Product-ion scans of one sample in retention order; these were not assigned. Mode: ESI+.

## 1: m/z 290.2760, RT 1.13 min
88.079, 100.0
242.255, 69.6
132.085, 12.3
243.261, 8.9
118.090, 8.9
105.074, 4.0
146.059, 4.0
148.081, 3.6
156.089, 3.3
122.084, 2.7
120.086, 2.6
146.095, 2.5
89.082, 2.4
74.065, 2.2
185.083, 2.1
234.073, 2.1
290.278, 2.1
119.050, 2.1

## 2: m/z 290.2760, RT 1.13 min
88.079, 100.0
242.254, 92.7
243.255, 21.9
118.090, 15.8
132.083, 12.5
130.069, 10.4
105.074, 6.8
172.125, 6.5
98.064, 5.5
132.047, 5.3
117.063, 4.9
120.087, 3.7
91.058, 3.6
122.084, 3.6
107.051, 3.3
130.084, 3.2
119.086, 3.0
160.074, 2.7
107.131, 2.6
181.099, 2.6
210.229, 2.6
290.279, 2.6
89.084, 2.5
178.087, 2.5
74.060, 2.4
82.066, 2.4
158.062, 2.4
181.013, 2.4
216.977, 2.4
118.067, 2.3
128.053, 2.3
92.056, 2.2
104.071, 2.2
245.120, 2.2
157.068, 2.2
77.043, 2.1

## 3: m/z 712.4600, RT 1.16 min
229.160, 100.0
275.182, 44.4
303.177, 23.0
178.128, 22.9
183.152, 18.5
228.164, 14.1
225.164, 13.4
211.148, 12.1
293.193, 11.6
230.164, 10.7
253.160, 9.2
70.069, 8.3
128.111, 8.0
195.151, 5.4
196.138, 5.1
126.061, 4.9
417.269, 4.8
416.257, 4.5
321.188, 4.2
307.202, 4.2
644.412, 4.0
342.242, 4.0
95.051, 3.9
338.243, 3.6
212.152, 3.5
86.100, 3.3
179.127, 3.1
206.124, 2.9
181.137, 2.8
276.189, 2.7
325.218, 2.7
552.398, 2.6
194.124, 2.6
169.101, 2.2
304.181, 2.2
294.194, 2.1

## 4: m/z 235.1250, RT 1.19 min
110.075, 100.0
93.048, 19.8
162.107, 15.5
111.078, 8.1
121.081, 8.1
235.125, 7.5
121.043, 6.2
154.081, 5.4
166.065, 4.9
137.078, 4.2
94.052, 3.8
122.944, 3.2
121.035, 2.5
163.107, 2.3
149.076, 2.3
148.056, 2.2

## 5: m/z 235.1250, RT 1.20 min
110.075, 100.0
93.048, 30.6
83.063, 24.3
82.056, 16.6
81.048, 16.0
70.068, 11.0
162.106, 6.7
121.077, 5.0
111.076, 3.5
235.126, 2.9
95.063, 2.8
137.073, 2.5
117.071, 2.3

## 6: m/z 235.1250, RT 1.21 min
110.075, 100.0
162.108, 11.1
93.048, 10.9
111.078, 6.7
121.044, 6.7
121.080, 5.2
149.076, 3.4
154.074, 3.0
118.046, 2.9
137.075, 2.4
135.095, 2.1

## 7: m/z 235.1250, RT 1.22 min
110.075, 100.0
93.048, 28.9
83.064, 23.5
81.048, 13.8
82.055, 13.7
70.069, 8.0
111.077, 7.6
162.108, 4.3
98.060, 4.1
95.064, 3.0
235.124, 2.9
154.078, 2.6
121.082, 2.6
94.051, 2.5
217.109, 2.3
121.042, 2.3
149.079, 2.1

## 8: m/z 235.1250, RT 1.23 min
110.075, 100.0
93.049, 14.7
162.107, 12.5
111.075, 8.2
137.074, 6.6
154.076, 4.2
149.073, 3.8
135.097, 2.5
121.043, 2.4
121.084, 2.2
133.911, 2.2
95.067, 2.2

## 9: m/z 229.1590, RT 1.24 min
125.073, 100.0
181.102, 39.2
70.070, 26.8
135.095, 18.4
148.095, 13.7
131.069, 13.7
159.094, 11.8
214.111, 9.3
153.112, 9.2
144.053, 8.7
94.066, 8.5
107.056, 8.5
135.004, 6.4
119.035, 6.3
120.054, 6.2
132.050, 5.8
215.093, 5.4
111.062, 5.3
158.083, 5.3
103.060, 5.2
72.046, 5.1
116.056, 4.9
120.088, 4.7
156.072, 4.7
167.077, 4.7
117.067, 4.6
130.065, 4.1
144.087, 4.0
96.081, 3.9
160.106, 3.9
111.962, 3.8
146.071, 3.8
154.065, 3.6
91.058, 3.5
74.023, 3.3
185.080, 3.3

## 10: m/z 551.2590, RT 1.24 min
438.172, 100.0
323.107, 55.1
341.117, 39.5
420.165, 32.6
305.099, 20.2
229.162, 20.0
251.141, 18.8
533.249, 17.4
439.174, 17.0
551.252, 16.4
364.211, 14.2
183.155, 13.7
295.110, 12.5
376.173, 11.3
154.091, 9.4
86.099, 9.3
255.117, 9.0
136.079, 8.5
324.111, 8.5
408.204, 7.8
307.111, 7.0
527.298, 6.9
138.057, 6.7
211.144, 6.6
392.198, 6.4
342.126, 6.2
70.071, 6.0
277.095, 5.9
256.121, 5.7
230.164, 5.6
505.252, 5.4
279.119, 5.2
172.056, 4.5
292.125, 4.5
205.135, 4.4
210.151, 4.3

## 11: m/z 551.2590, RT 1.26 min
438.172, 100.0
323.107, 38.8
341.117, 33.4
420.159, 31.6
305.096, 27.6
551.257, 25.8
439.172, 20.3
251.142, 13.5
533.243, 9.7
364.205, 9.5
295.112, 9.2
505.248, 8.0
138.055, 7.5
255.116, 6.9
421.168, 6.5
324.109, 5.4
342.119, 5.0
277.099, 4.7
194.045, 4.3
534.247, 4.2
419.176, 3.8
380.164, 3.8
306.101, 3.4
252.147, 3.2
440.177, 3.2
279.115, 3.1
410.174, 3.0
211.149, 2.9
283.108, 2.5
437.185, 2.4
392.166, 2.2
205.136, 2.0

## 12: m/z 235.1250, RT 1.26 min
110.075, 100.0
93.048, 22.5
83.063, 18.5
82.056, 9.0
162.108, 8.2
81.046, 4.9
70.069, 4.4
111.078, 4.3
95.062, 3.7
149.073, 2.9
154.077, 2.3
121.042, 2.2
98.061, 2.2
94.052, 2.1

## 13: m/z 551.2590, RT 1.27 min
438.171, 100.0
323.107, 44.0
420.163, 34.8
341.120, 30.3
305.097, 30.3
551.261, 17.7
251.142, 15.6
439.177, 15.6
295.113, 14.6
533.250, 12.1
505.254, 8.1
138.058, 7.7
255.119, 7.6
421.160, 7.0
364.206, 6.8
324.110, 6.2
534.252, 5.1
306.100, 4.5
437.188, 4.4
277.101, 4.3
342.122, 4.2
279.115, 4.2
229.159, 4.0
307.116, 3.4
283.109, 3.3
194.048, 3.3
252.151, 3.0
227.124, 2.7
70.065, 2.6
419.172, 2.5
296.109, 2.3
205.135, 2.3
440.164, 2.1
154.088, 2.1

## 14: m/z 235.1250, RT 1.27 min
110.075, 100.0
93.048, 29.4
83.064, 18.3
82.056, 11.4
81.048, 7.7
162.105, 7.3
70.068, 6.4
111.077, 6.2
72.085, 3.8
121.043, 3.8
95.066, 3.0
235.126, 2.7
121.083, 2.4
84.045, 2.3
154.076, 2.1

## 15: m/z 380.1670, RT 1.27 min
130.069, 100.0
227.122, 86.5
180.118, 24.8
138.066, 24.2
131.073, 21.9
70.068, 18.8
134.051, 14.5
182.055, 13.9
194.054, 10.5
250.119, 9.9
132.142, 9.4
237.064, 9.1
157.082, 7.7
94.035, 7.3
109.073, 7.2
137.031, 7.2
222.801, 7.2
103.056, 6.7
91.047, 6.0
135.042, 5.4
138.054, 5.4
215.133, 5.3
236.011, 5.2
100.083, 5.0
205.127, 5.0
284.117, 4.8
184.088, 4.7
228.114, 4.4
334.271, 4.4
156.064, 4.3
177.110, 4.3
196.105, 4.2
255.316, 4.2
363.151, 4.2
136.113, 4.0
150.095, 4.0

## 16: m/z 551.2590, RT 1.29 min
438.173, 100.0
323.108, 40.4
420.163, 40.3
305.097, 36.3
341.117, 30.8
439.176, 28.1
551.258, 17.6
251.140, 17.1
533.250, 13.1
295.112, 11.3
255.121, 9.2
324.108, 8.5
421.163, 7.9
505.247, 7.5
277.101, 6.9
138.057, 6.7
227.121, 6.4
364.203, 6.4
342.120, 5.6
229.157, 5.1
419.175, 5.0
306.101, 4.7
380.168, 4.3
205.135, 4.1
440.176, 4.1
376.174, 2.8
70.069, 2.7
283.116, 2.6
506.255, 2.3
183.153, 2.3
365.212, 2.2
211.152, 2.2
279.118, 2.1
296.116, 2.1
410.180, 2.1

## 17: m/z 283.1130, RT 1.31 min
120.083, 100.0
198.934, 58.0
130.072, 40.5
103.059, 36.9
121.079, 28.8
154.079, 26.0
128.049, 18.4
145.079, 17.7
108.083, 16.4
98.062, 16.2
226.054, 15.1
148.085, 14.2
117.060, 13.9
126.062, 13.9
168.073, 13.9
164.928, 13.5
180.925, 13.0
167.059, 12.6
182.942, 12.1
96.086, 11.9
149.108, 11.5
110.103, 11.2
129.065, 11.0
199.127, 10.6
138.061, 10.3
216.946, 9.7
108.063, 9.0
171.199, 8.5
119.089, 8.1
140.051, 8.1
183.116, 8.1
177.076, 7.9
195.093, 7.6
110.077, 7.4
163.052, 7.0
70.067, 6.7

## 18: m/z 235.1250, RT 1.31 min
110.075, 100.0
93.048, 24.2
83.064, 19.1
82.056, 9.9
81.049, 7.7
70.068, 5.3
162.108, 5.3
121.045, 4.3
120.079, 3.6
84.047, 3.2
111.077, 3.0
154.073, 2.8
125.077, 2.6
103.057, 2.3
95.064, 2.1

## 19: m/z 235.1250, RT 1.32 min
110.075, 100.0
83.063, 26.1
93.048, 25.1
81.048, 13.8
82.055, 12.6
70.069, 9.1
111.079, 7.2
162.107, 5.9
121.044, 4.9
120.086, 3.8
94.046, 3.6
121.082, 2.4
154.075, 2.3
123.061, 2.2
84.066, 2.1
217.111, 2.0

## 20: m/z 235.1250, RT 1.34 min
110.075, 100.0
83.063, 29.4
93.048, 22.3
82.056, 10.7
81.049, 10.6
70.066, 7.8
120.084, 6.6
162.107, 5.8
149.072, 4.1
111.077, 3.9
123.057, 3.0
150.917, 2.7
98.067, 2.5
205.123, 2.3
121.042, 2.2
163.042, 2.0

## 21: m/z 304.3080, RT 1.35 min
212.244, 100.0
209.876, 24.5
146.098, 14.4
213.239, 14.4
157.179, 9.2
207.886, 8.6
131.078, 7.1
190.886, 6.1
227.887, 5.7
242.922, 5.1
117.057, 5.0
137.112, 4.6
258.112, 4.6
130.066, 4.5
120.086, 3.9
129.071, 3.8
126.095, 3.8
170.158, 3.0
273.065, 2.8
239.059, 2.7
118.072, 2.6
130.102, 2.5
151.913, 2.4
105.042, 2.3
117.072, 2.3
121.075, 2.3
145.084, 2.3
241.896, 2.3
140.060, 2.2
148.073, 2.2
172.097, 2.2
192.875, 2.2
214.260, 2.2
225.897, 2.2
239.121, 2.2
199.091, 2.2

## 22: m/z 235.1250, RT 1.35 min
110.074, 100.0
83.063, 32.9
93.048, 31.1
82.055, 17.3
120.085, 12.1
81.047, 10.7
91.056, 8.0
70.068, 7.9
162.101, 6.0
111.077, 5.9
103.055, 4.1
121.043, 3.5
95.062, 3.4
121.078, 3.4
151.100, 2.8
121.093, 2.4
166.064, 2.4
132.907, 2.2
79.060, 2.2
107.058, 2.2
203.962, 2.2

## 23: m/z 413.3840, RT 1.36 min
100.080, 100.0
140.112, 90.5
296.299, 71.1
72.083, 30.0
88.079, 26.7
97.091, 22.2
141.115, 15.0
70.069, 14.5
82.068, 12.7
95.087, 10.7
287.156, 10.7
158.122, 9.4
297.307, 9.2
110.097, 8.8
308.302, 7.8
101.084, 7.7
326.315, 7.2
160.112, 7.0
98.101, 6.4
122.102, 6.3
81.074, 6.1
109.105, 5.4
156.143, 5.3
87.110, 4.6
83.091, 4.6
98.064, 4.0
223.183, 3.2
295.297, 3.0
327.324, 3.0
175.157, 2.9
96.085, 2.6
183.158, 2.5
340.868, 2.4
87.078, 2.4
101.092, 2.3
258.128, 2.2

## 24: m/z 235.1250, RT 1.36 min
110.075, 100.0
93.049, 27.2
120.085, 26.9
83.064, 25.7
82.056, 21.1
81.047, 16.4
103.058, 14.4
70.068, 11.3
162.106, 8.8
121.044, 6.7
111.078, 5.4
147.066, 3.5
79.057, 3.3
132.908, 3.3
123.060, 3.3
121.082, 3.3
125.075, 2.6
221.981, 2.6
204.968, 2.5
94.050, 2.4
145.061, 2.3
93.073, 2.3
91.058, 2.1
104.054, 2.1
217.113, 2.0

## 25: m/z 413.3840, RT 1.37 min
140.111, 100.0
296.301, 98.9
326.309, 21.6
297.305, 15.5
158.124, 13.7
141.115, 8.4
122.100, 3.6
105.037, 3.5
156.144, 3.0
112.115, 2.7
185.138, 2.5
286.222, 2.2

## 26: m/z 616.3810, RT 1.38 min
503.294, 100.0
616.380, 54.4
406.239, 36.3
360.233, 32.3
504.298, 22.8
293.153, 14.2
361.235, 5.0
407.244, 4.9
348.196, 3.9
502.315, 3.3
251.141, 3.2
461.286, 2.6
475.301, 2.4
505.306, 2.2

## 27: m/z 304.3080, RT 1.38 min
91.058, 100.0
212.242, 13.2
92.063, 13.0
207.888, 3.8
209.880, 3.6
137.113, 3.3
149.106, 2.7
70.032, 2.5
222.974, 2.3
111.991, 2.2
261.127, 2.1

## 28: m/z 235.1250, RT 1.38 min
110.076, 100.0
120.084, 72.0
103.058, 26.8
93.048, 23.8
83.063, 18.6
81.049, 10.3
82.057, 7.6
162.107, 7.0
91.056, 6.9
70.067, 5.8
77.043, 5.6
111.074, 5.4
104.058, 5.4
121.082, 5.3
235.124, 4.7
137.073, 4.2
93.073, 3.7
84.047, 2.9
135.102, 2.7
84.065, 2.5
132.905, 2.4
127.040, 2.3
94.052, 2.3
149.077, 2.1
98.068, 2.1
152.911, 2.1
200.910, 2.1
79.055, 2.1

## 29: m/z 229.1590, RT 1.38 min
122.087, 100.0
121.081, 43.7
107.054, 30.4
123.091, 26.6
125.076, 19.2
122.075, 18.6
130.069, 15.4
70.069, 13.5
84.047, 13.0
80.052, 10.4
91.058, 10.0
129.062, 8.4
115.058, 7.6
117.060, 7.6
135.100, 7.0
121.096, 6.7
77.045, 6.5
113.111, 5.6
67.058, 5.1
186.041, 5.1
108.075, 5.0
156.078, 4.8
181.094, 4.6
118.072, 4.5
97.089, 4.2
96.075, 3.7
198.085, 3.6
184.080, 3.5
147.089, 3.4
115.039, 3.3
136.082, 3.3
74.063, 3.2
105.072, 3.2
185.071, 3.2
114.120, 3.1
120.068, 3.1

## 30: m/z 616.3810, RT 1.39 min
503.293, 100.0
616.380, 38.2
406.239, 37.4
360.233, 33.0
504.298, 24.6
293.155, 18.3
361.235, 5.8
407.245, 5.2
502.308, 5.0
505.303, 4.6
251.143, 3.1
388.232, 2.3
348.192, 2.2
461.282, 2.2

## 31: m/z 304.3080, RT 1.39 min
91.058, 100.0
212.241, 27.7
92.061, 14.0
117.071, 8.4
137.109, 5.6
209.878, 4.7
70.067, 3.6
116.066, 3.1
138.116, 3.0
199.151, 2.8
151.922, 2.6
214.018, 2.5
207.888, 2.4
103.056, 2.3
137.079, 2.3
192.107, 2.1
204.864, 2.0
240.230, 2.0

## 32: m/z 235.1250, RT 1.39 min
110.074, 100.0
120.085, 72.5
103.057, 35.2
93.047, 34.6
81.048, 15.3
83.063, 14.2
91.058, 12.5
82.055, 12.1
121.087, 9.7
111.075, 8.0
70.068, 7.8
162.107, 7.7
154.077, 7.0
84.048, 4.1
95.063, 4.1
235.128, 4.0
93.074, 4.0
121.044, 3.8
98.065, 3.2
84.067, 2.9
77.042, 2.7
172.918, 2.5

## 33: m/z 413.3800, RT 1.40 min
140.111, 100.0
296.299, 82.1
326.309, 17.2
158.120, 13.8
156.142, 9.7
297.303, 8.0
141.115, 7.1
308.283, 4.6
327.315, 4.4
295.142, 3.9
298.309, 3.9
200.146, 3.9
123.092, 3.8
156.082, 2.9
214.140, 2.9
360.356, 2.6
112.122, 2.5
155.134, 2.4
256.260, 2.3
157.135, 2.2
360.320, 2.2
122.104, 2.0

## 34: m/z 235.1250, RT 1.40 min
110.075, 100.0
120.085, 67.9
83.063, 28.4
93.049, 25.9
103.058, 19.8
82.056, 15.8
91.058, 14.7
81.049, 14.2
70.068, 9.8
111.075, 7.7
121.043, 7.5
98.061, 6.6
121.085, 5.8
106.070, 4.9
77.043, 4.7
162.110, 4.6
107.048, 4.0
104.054, 4.0
95.061, 3.0
137.072, 3.0
132.913, 2.6
136.895, 2.6
166.943, 2.6
79.055, 2.4
190.103, 2.3
150.086, 2.2
218.119, 2.2
154.081, 2.1

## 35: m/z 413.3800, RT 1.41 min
140.111, 100.0
100.079, 65.6
296.303, 48.9
70.068, 28.8
326.309, 18.4
88.079, 18.2
158.126, 13.4
122.104, 10.4
82.068, 10.0
141.117, 8.5
98.100, 8.4
97.090, 8.1
81.074, 7.7
72.086, 7.6
102.091, 6.5
138.088, 6.1
111.086, 5.9
112.090, 5.4
101.084, 5.2
176.098, 4.9
352.420, 4.9
171.855, 4.4
112.114, 4.4
100.123, 4.2
115.088, 4.2
296.333, 4.1
96.085, 3.9
91.058, 3.9
117.076, 3.9
138.124, 3.9
354.291, 3.9
155.955, 3.8
139.091, 3.6
156.148, 3.6
274.134, 3.5
156.142, 3.4

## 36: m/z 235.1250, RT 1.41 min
110.075, 100.0
120.083, 36.2
93.049, 32.1
82.054, 21.6
83.063, 19.0
103.057, 16.2
91.057, 14.6
162.107, 10.7
81.048, 10.5
70.070, 7.6
93.071, 6.8
111.076, 6.8
162.091, 5.8
121.043, 5.2
154.077, 4.1
107.052, 3.8
95.067, 3.5
98.067, 2.9
79.056, 2.4
84.047, 2.4
118.068, 2.3
95.054, 2.1
121.080, 2.0

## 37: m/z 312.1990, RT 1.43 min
138.070, 100.0
81.048, 41.4
156.080, 10.8
139.074, 7.3
95.064, 4.4
211.874, 2.2

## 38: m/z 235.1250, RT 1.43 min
110.075, 100.0
83.065, 22.7
93.047, 22.6
82.057, 12.8
81.048, 12.7
120.085, 9.7
70.068, 7.6
103.056, 6.9
91.058, 6.1
132.906, 4.8
154.076, 4.6
72.084, 4.0
115.055, 3.9
95.064, 3.7
109.079, 3.5
162.111, 3.4
79.058, 3.4
121.082, 3.2
138.068, 2.8
109.062, 2.7
111.073, 2.5
128.063, 2.5
107.063, 2.1
149.073, 2.0

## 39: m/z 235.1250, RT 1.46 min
110.075, 100.0
93.048, 29.1
83.063, 27.7
82.055, 16.8
70.067, 11.6
81.049, 10.2
121.043, 9.5
194.000, 6.6
103.061, 5.7
135.096, 5.6
138.974, 5.3
132.912, 5.1
91.056, 4.7
162.107, 4.7
121.084, 4.6
120.086, 4.0
111.077, 3.9
217.112, 3.3
84.048, 3.1
95.060, 3.1
110.054, 2.6
137.075, 2.5
151.086, 2.5
94.047, 2.5
134.071, 2.3
80.051, 2.2
122.105, 2.2
167.921, 2.1

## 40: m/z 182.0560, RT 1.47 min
134.048, 100.0
107.038, 28.2
150.006, 22.1
182.054, 15.0
89.038, 10.3
116.052, 9.4
91.060, 8.8
152.067, 6.8
108.044, 6.7
135.055, 6.6
119.038, 6.2
109.056, 6.1
165.031, 5.7
115.056, 4.8
80.018, 4.6
109.065, 4.6
143.918, 4.6
170.078, 4.0
103.055, 3.6
142.052, 3.5
125.073, 3.4
137.111, 3.4
151.097, 3.4
93.068, 3.1
136.064, 3.1
167.043, 3.1
106.050, 3.0
118.985, 3.0
127.075, 3.0
85.037, 2.9
98.059, 2.9
107.061, 2.9
110.065, 2.9
123.091, 2.9
102.921, 2.7
117.050, 2.7

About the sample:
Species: Burkholderia glumae
MS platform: Xevo G2 Q-Tof
Preparation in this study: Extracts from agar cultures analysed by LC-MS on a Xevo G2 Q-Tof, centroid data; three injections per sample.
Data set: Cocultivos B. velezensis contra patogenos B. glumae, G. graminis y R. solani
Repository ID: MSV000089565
